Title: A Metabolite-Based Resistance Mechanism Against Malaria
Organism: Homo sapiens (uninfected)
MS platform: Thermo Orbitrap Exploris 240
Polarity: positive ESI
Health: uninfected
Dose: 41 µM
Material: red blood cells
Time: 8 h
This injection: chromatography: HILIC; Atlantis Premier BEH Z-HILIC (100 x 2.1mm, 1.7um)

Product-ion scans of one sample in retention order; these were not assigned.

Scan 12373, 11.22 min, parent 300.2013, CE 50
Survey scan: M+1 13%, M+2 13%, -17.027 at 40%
50.6510/92
58.0612/85
73.8634/92
113.7211/93
126.7225/95
128.1278/89
185.4099/87
244.6272/100

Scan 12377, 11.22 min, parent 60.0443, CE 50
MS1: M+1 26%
42.0338/3
43.0178/35
60.0443/100

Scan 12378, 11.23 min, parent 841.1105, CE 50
515.4568/100
571.8184/95

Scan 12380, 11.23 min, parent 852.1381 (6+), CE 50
987.5237/89
1075.4420/74
1708.2443/77
1710.6746/76
1885.1366/89
3036.4958/76
3309.5723/100
3491.3147/77
3658.1135/79
3714.3213/85

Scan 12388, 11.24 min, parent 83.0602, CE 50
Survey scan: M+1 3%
42.0337/100
83.0604/31

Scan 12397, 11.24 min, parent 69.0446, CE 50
69.0446/100

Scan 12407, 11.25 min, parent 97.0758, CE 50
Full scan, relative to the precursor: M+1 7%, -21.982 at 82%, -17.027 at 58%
87.0981/9
97.0758/100

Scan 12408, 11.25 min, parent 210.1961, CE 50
72.7670/100

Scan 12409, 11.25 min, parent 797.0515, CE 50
84.0807/88
105.0114/34
110.0714/100
129.1020/34
266.9500/29
292.7042/25
653.3380/31
790.2552/38

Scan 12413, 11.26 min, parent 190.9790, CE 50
58.3755/100
68.4686/90

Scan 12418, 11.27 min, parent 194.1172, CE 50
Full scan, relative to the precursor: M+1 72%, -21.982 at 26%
58.0651/22
107.0493/20
135.0438/100
194.1173/55

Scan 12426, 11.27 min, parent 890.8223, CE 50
836.7335/72
890.8316/100

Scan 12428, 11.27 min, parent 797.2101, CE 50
650.1210/100

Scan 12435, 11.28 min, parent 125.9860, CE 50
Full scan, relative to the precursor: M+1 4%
81.0331/26
84.9595/48
94.9675/22
108.0445/100

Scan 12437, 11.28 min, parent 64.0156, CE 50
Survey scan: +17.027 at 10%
44.0159/100

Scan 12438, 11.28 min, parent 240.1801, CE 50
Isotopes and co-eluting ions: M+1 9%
52.2757/100
73.6049/80
79.6844/79
86.0551/91
132.4977/87
195.9135/97

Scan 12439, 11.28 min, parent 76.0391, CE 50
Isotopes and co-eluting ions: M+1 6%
48.5686/100
67.5620/89

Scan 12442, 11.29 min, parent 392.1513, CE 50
63.9815/100
80.0497/99
160.1850/89
172.1320/86
228.9598/97

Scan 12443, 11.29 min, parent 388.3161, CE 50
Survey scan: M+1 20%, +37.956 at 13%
54.1493/76
61.7354/79
61.7394/76
69.4520/87
89.0597/100
91.8559/79
98.1108/79
102.8128/84
190.5664/88
311.5282/87

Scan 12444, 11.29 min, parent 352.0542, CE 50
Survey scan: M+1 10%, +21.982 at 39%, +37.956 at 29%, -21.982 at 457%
57.4489/91
80.7618/92
124.6888/94
155.3798/94
335.0173/100

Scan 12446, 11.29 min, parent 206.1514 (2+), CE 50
51.5310/21
58.0651/29
84.0808/50
126.1923/23
143.7545/21
197.2971/23
206.1513/100
272.9695/22
281.4726/24
340.1487/21

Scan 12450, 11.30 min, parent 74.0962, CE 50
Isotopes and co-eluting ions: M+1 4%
46.0650/11
74.0963/100

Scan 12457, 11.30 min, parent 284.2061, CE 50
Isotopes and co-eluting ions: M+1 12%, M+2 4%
54.4198/100
75.7722/91
91.6382/94
101.5891/93
156.9030/98

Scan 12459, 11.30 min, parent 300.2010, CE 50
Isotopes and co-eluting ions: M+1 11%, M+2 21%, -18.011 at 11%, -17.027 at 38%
51.8702/76
55.6347/100
66.7307/72
68.8517/76
70.3777/74
125.9057/81
147.5021/83
158.8014/77
211.6704/70

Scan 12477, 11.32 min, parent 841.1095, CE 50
110.0712/100
120.0808/22
129.1026/27
391.4836/12

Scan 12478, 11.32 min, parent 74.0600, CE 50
46.0650/100
74.0599/5

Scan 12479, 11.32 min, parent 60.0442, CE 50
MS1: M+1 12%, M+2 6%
42.0337/2
43.0178/39
60.0443/100

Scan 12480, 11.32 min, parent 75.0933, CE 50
45.8911/27
46.0650/100
47.0684/93
49.5110/25
50.3464/29
65.5464/27
66.4781/34

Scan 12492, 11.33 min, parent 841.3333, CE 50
835.4582/100

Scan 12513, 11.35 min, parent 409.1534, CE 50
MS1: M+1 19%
56.8253/76
57.6088/79
68.7866/81
91.7876/98
95.0606/100

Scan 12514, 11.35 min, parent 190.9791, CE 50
50.8875/96
51.5031/97
53.6119/96
54.7263/85
70.1572/91
77.1209/89
89.9748/84
105.9633/100

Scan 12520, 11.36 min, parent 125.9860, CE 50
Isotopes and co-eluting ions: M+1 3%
84.9600/33
90.9997/21
108.0443/100

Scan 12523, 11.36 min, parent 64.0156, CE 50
41.7990/100
52.0962/88
53.1639/76
57.4444/85

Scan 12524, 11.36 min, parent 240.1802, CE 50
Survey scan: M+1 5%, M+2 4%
80.0254/100
111.1500/97
113.8450/89
145.9411/81

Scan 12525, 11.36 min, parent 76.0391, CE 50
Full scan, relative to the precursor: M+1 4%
45.6182/71
47.0748/85
49.2562/60
56.2645/69
66.2145/64
76.0392/100

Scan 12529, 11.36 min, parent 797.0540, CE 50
84.0808/32
86.0964/36
110.0710/100
120.0807/26
129.1024/29

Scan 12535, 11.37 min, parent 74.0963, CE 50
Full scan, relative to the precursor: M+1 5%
46.0650/10
74.0963/100

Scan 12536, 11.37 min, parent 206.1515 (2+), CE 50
58.0651/35
60.0810/11
70.0650/20
84.0807/47
128.1068/5
155.1547/4
183.1491/4
184.1574/6
206.1520/100
241.1552/15

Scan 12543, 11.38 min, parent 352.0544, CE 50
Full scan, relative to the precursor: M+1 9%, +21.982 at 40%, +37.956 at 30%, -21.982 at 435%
59.1528/77
61.6173/100
63.4933/79
122.4614/73
139.9984/78
161.2094/80
216.1908/88

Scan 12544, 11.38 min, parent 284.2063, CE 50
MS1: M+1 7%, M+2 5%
50.6509/92
66.7544/89
68.3219/88
81.7872/91
84.1398/88
86.7645/100
89.0599/86
95.2662/90
118.3996/93
120.3196/92

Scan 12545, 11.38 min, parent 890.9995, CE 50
688.5403/93
782.4681/100

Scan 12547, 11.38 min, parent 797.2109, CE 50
84.0809/47
86.0962/80
110.0715/100
120.0814/38
214.0438/38
238.1171/38
329.7864/38
476.2863/35
486.0926/35
514.5403/38

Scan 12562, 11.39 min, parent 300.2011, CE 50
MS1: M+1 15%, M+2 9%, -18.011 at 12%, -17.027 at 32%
60.6756/100
129.8027/98
162.3976/88

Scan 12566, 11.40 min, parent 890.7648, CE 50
890.9563/100
955.4974/85
1018.7043/67

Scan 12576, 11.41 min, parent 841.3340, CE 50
422.0375/95
539.3358/100

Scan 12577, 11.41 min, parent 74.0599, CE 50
46.0650/100
74.0601/5

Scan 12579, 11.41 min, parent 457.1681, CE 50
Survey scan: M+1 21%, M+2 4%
58.0650/48
127.0328/100
127.0826/34
267.0381/39

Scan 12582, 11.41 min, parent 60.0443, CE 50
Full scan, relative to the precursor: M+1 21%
42.0337/2
43.0177/34
45.7599/1
60.0443/100

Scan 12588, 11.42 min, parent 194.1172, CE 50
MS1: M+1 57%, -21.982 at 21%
58.0649/32
107.0495/25
135.0439/100
194.1171/52

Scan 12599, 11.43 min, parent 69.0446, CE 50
43.3185/10
69.0447/100

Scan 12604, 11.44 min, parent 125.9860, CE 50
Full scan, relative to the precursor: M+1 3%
56.9566/22
80.0497/24
108.0444/100

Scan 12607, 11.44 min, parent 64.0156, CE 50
46.0123/100
46.9422/85

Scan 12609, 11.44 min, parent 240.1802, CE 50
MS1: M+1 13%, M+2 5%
127.7322/100
192.5359/85

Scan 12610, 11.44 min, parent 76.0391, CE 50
40.5790/57
43.6266/60
44.6137/66
66.5482/63
76.0390/100

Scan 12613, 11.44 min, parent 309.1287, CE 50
59.0490/54
76.0215/100
77.9562/31
84.0443/58
96.0445/32
126.0544/38

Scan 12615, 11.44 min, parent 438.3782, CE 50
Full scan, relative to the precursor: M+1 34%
64.9097/94
82.8971/85
214.2602/86
255.0998/100

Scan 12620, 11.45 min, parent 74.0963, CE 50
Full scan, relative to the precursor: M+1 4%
46.0650/11
74.0964/100

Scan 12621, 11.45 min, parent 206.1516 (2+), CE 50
58.0650/33
60.0807/10
70.0650/18
84.0807/39
128.1072/4
138.0910/4
183.1490/4
184.1568/8
206.1518/100
241.1538/11

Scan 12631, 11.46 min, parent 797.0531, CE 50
84.0807/79
86.0963/46
110.0714/100
193.8575/37
204.2108/34
283.1871/32
540.4479/33

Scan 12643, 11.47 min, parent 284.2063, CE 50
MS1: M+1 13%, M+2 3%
53.7422/55
59.5469/63
89.0596/100
94.7669/67
169.8469/67
